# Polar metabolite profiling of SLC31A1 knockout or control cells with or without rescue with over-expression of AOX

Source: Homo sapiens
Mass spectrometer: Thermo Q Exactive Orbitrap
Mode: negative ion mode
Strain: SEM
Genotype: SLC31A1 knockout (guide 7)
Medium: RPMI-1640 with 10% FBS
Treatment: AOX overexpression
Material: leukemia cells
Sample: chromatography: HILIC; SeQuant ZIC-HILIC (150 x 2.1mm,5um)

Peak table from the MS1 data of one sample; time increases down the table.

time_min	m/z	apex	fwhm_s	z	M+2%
10.03	135.986	1.3e5	25	-	-
10.03	123.057	1.1e5	32	-	-
10.03	377.035	1.1e5	9	-	-
10.03	124.041	9.0e4	29	-	-
10.03	556.086	8.6e4	14	-	-
10.03	82.030	7.7e4	20	-	-
10.03	198.060	7.7e4	9	-	-
10.03	159.067	7.7e4	12	-	-
10.03	181.062	7.6e4	6	-	-
10.06	201.004	9.0e5	21	-	-
10.06	424.043	7.8e5	12	-	-
10.06	408.031	4.1e5	10	-	-
10.06	76.012	3.8e5	17	-	-
10.06	118.998	3.3e5	12	-	-
10.06	438.983	2.2e5	12	-	-
10.06	251.041	2.0e5	36	-	-
10.06	557.082	2.0e5	15	1	-
10.06	598.104	1.7e5	9	-	-
10.06	154.003	1.5e5	8	-	-
10.06	77.013	1.4e5	12	-	-
10.06	189.021	1.3e5	12	-	-
10.06	233.078	1.3e5	14	-	-
10.06	223.025	1.1e5	6	-	-
10.06	84.009	1.0e5	36	-	-
10.06	110.991	9.9e4	21	-	-
10.06	459.003	8.4e4	18	-	-
10.06	102.020	7.6e4	12	-	-
10.08	228.997	4.4e5	16	-	-
10.08	127.004	1.3e6	5	-	-
10.08	437.019	7.0e5	12	-	-
10.08	209.019	3.5e5	17	-	-
10.08	165.029	3.3e5	14	-	-
10.08	593.101	1.3e5	15	1	-
10.08	118.030	1.1e5	15	-	-
10.08	118.051	1.0e5	24	-	-
10.08	101.061	8.4e4	7	-	-
10.08	242.176	8.1e4	8	-	-
10.10	456.993	1.5e5	12	-	-
10.11	98.025	2.6e5	156	-	-
10.11	163.031	1.2e5	15	-	-
10.11	438.023	1.1e5	12	-	-
10.11	247.031	1.1e5	11	-	-
10.11	246.062	1.1e5	13	-	-
10.11	565.078	1.1e5	11	-	-
10.11	289.069	1.0e5	11	-	-
10.11	528.085	9.0e4	15	-	-
10.13	335.074	1.4e6	13	1	-
10.13	263.089	1.3e6	12	1	-
10.13	452.993	8.6e4	14	-	-
10.13	543.095	1.8e5	12	1	-
10.13	479.085	1.7e5	28	-	-
10.13	75.006	1.1e5	12	-	-
10.13	449.075	8.5e4	11	-	-
10.13	202.008	8.3e4	12	-	-
10.13	129.092	7.9e4	14	-	-
10.15	455.086	1.5e5	10	1	-
10.16	127.004	1.4e6	5	-	-
10.16	125.002	1.3e5	21	-	-
10.16	172.958	1.0e5	35	-	-
10.16	555.064	8.6e4	12	-	-
10.16	154.088	8.3e4	12	-	-
10.16	310.989	7.6e4	15	-	-
10.16	197.912	7.5e4	15	-	-
10.16	363.057	7.5e4	14	-	-
10.18	347.041	3.5e5	12	-	-
10.18	302.052	2.9e5	30	-	-
10.18	399.058	1.4e5	27	-	-
10.18	205.036	1.3e5	21	-	-
10.18	276.073	1.2e5	30	-	-
10.18	458.041	1.0e5	18	-	-
10.18	232.046	9.8e4	12	-	-
10.18	411.079	8.6e4	26	-	-
10.18	185.112	7.9e4	14	-	-
10.18	325.079	7.5e4	12	-	-
10.21	262.057	1.4e5	11	-	-
10.21	387.058	9.2e4	39	-	-
10.21	231.028	8.0e4	11	-	-
10.21	124.994	7.7e4	23	-	-
10.23	294.084	1.7e5	39	-	-
10.23	200.998	1.3e5	42	-	-
10.23	112.004	1.1e5	39	-	-
10.26	103.004	9.0e5	14	-	-
10.26	337.042	7.1e5	14	1	-
10.26	385.027	2.8e5	16	1	-
10.26	407.009	2.0e5	11	-	-
10.26	351.094	1.4e5	59	1	-
10.26	387.042	1.3e5	12	-	-
10.26	175.017	1.2e5	17	-	-
10.26	129.039	1.1e5	18	-	-
10.26	527.070	9.8e4	17	-	-
10.26	426.983	9.2e4	8	-	-
10.26	161.036	8.5e4	36	-	-
10.26	437.095	7.7e4	20	-	-
10.29	362.006	3.8e5	14	-	-
10.29	431.084	3.7e5	24	1	-
10.29	78.959	3.6e5	6	-	-
10.29	172.025	3.3e5	15	-	-
10.29	86.025	3.3e5	15	-	-
10.29	369.032	1.8e5	15	-	-
10.29	396.032	1.5e5	14	-	-
10.29	135.945	1.1e5	42	-	-
10.29	284.042	8.3e4	42	-	-
10.29	102.020	7.5e4	14	-	-
10.31	229.012	9.3e4	12	-	-
10.31	366.068	1.7e5	20	-	-
10.31	408.087	1.3e5	30	-	-
10.31	463.074	1.2e5	15	1	-
10.31	107.024	1.1e5	17	-	-
10.31	105.023	8.9e4	9	-	-
10.31	287.041	8.0e4	27	-	-
10.31	108.992	7.6e4	8	-	-
10.34	106.023	4.4e5	21	-	-
10.34	154.004	1.5e5	20	-	-
10.34	367.070	1.2e5	12	-	-
10.34	146.025	1.1e5	32	-	-
10.34	329.052	9.6e4	15	-	-
10.36	395.029	7.8e5	15	-	-
10.36	376.021	1.5e5	15	-	-
10.36	459.079	1.5e5	21	-	-
10.36	295.068	6.3e5	19	-	-
10.36	407.084	6.2e5	41	-	-
10.36	350.038	2.4e5	12	-	-
10.36	187.025	2.0e5	20	-	-
10.36	355.016	1.5e5	14	-	-
10.36	421.063	1.4e5	22	-	-
10.36	133.019	1.2e5	6	-	-
10.36	233.031	1.2e5	28	-	-
10.36	349.041	1.2e5	11	-	-
10.36	166.055	1.0e5	38	-	-
10.36	382.551	8.7e4	9	-	-
10.36	368.056	8.1e4	9	-	-
10.36	173.082	7.7e4	8	-	-
10.39	134.018	9.4e5	12	-	-
10.39	319.012	6.8e5	9	1	-
10.39	135.019	2.2e5	12	-	-
10.39	394.032	2.1e5	19	-	-
10.39	133.009	1.7e5	6	-	-
10.39	153.990	1.5e5	15	-	-
10.39	275.022	1.3e5	6	-	-
10.39	350.026	1.2e5	14	-	-
10.39	118.030	1.0e5	21	-	-
10.39	139.004	8.4e4	9	-	-
10.39	247.027	7.7e4	11	-	-
10.41	243.063	3.3e5	11	-	-
10.41	356.063	9.2e4	12	-	-
10.41	127.004	1.2e6	35	-	-
10.41	333.060	5.5e5	10	-	-
10.41	259.023	4.4e5	12	1	-
10.41	257.982	2.8e5	3	-	-
10.41	361.023	2.5e5	9	-	-
10.41	213.041	1.6e5	14	-	-
10.41	166.015	1.4e5	42	-	-
10.41	121.041	1.4e5	41	-	-
10.41	135.986	1.2e5	18	-	-
10.41	333.028	1.1e5	8	-	-
10.41	154.995	9.0e4	6	-	-
10.41	150.002	8.2e4	20	-	-
10.41	194.947	7.6e4	8	-	-
10.43	321.028	1.4e5	19	-	-
10.43	242.055	1.0e5	13	-	-
10.43	465.093	8.2e4	12	-	-
10.44	349.023	1.3e6	12	-	-
10.44	273.073	9.8e5	12	1	-
10.44	88.988	8.4e5	76	-	-
10.44	461.058	7.9e5	11	-	-
10.44	345.059	7.3e5	12	1	-
10.44	303.036	7.3e5	14	1	13
10.44	261.949	7.0e5	22	-	-
10.44	367.053	4.3e5	20	-	-
10.44	108.004	3.0e5	92	-	-
10.44	348.026	3.0e5	14	-	-
10.44	259.046	2.5e5	17	-	-
10.44	389.074	1.9e5	15	1	-
10.44	318.016	1.6e5	9	-	-
10.44	465.089	1.3e5	14	-	-
10.44	365.017	9.8e4	14	-	-
10.44	199.025	9.4e4	18	-	-
10.44	229.977	8.5e4	20	-	-
10.44	133.055	8.4e4	6	-	-
10.44	296.071	8.2e4	18	-	-
10.44	304.992	7.9e4	11	-	-
10.44	437.076	7.5e4	12	-	-
10.46	507.044	1.6e5	8	-	-
10.46	279.073	1.1e5	18	-	-
10.46	365.054	8.3e4	5	-	-
10.46	275.041	6.8e5	15	-	-
10.46	125.025	2.7e5	17	-	-
10.46	365.073	2.3e5	23	-	-
10.46	379.069	2.3e5	20	-	-
10.46	481.065	1.8e5	12	-	-
10.46	462.061	1.7e5	12	-	-
10.46	324.066	1.4e5	20	-	-
10.46	116.007	1.1e5	14	-	-
10.46	195.030	9.2e4	11	-	-
10.46	521.059	8.9e4	45	-	-
10.46	536.059	8.1e4	12	-	-
10.46	426.098	7.6e4	33	-	-
10.48	257.031	1.9e5	12	-	-
10.48	347.003	1.2e5	8	-	-
10.49	136.033	1.1e6	5	-	-
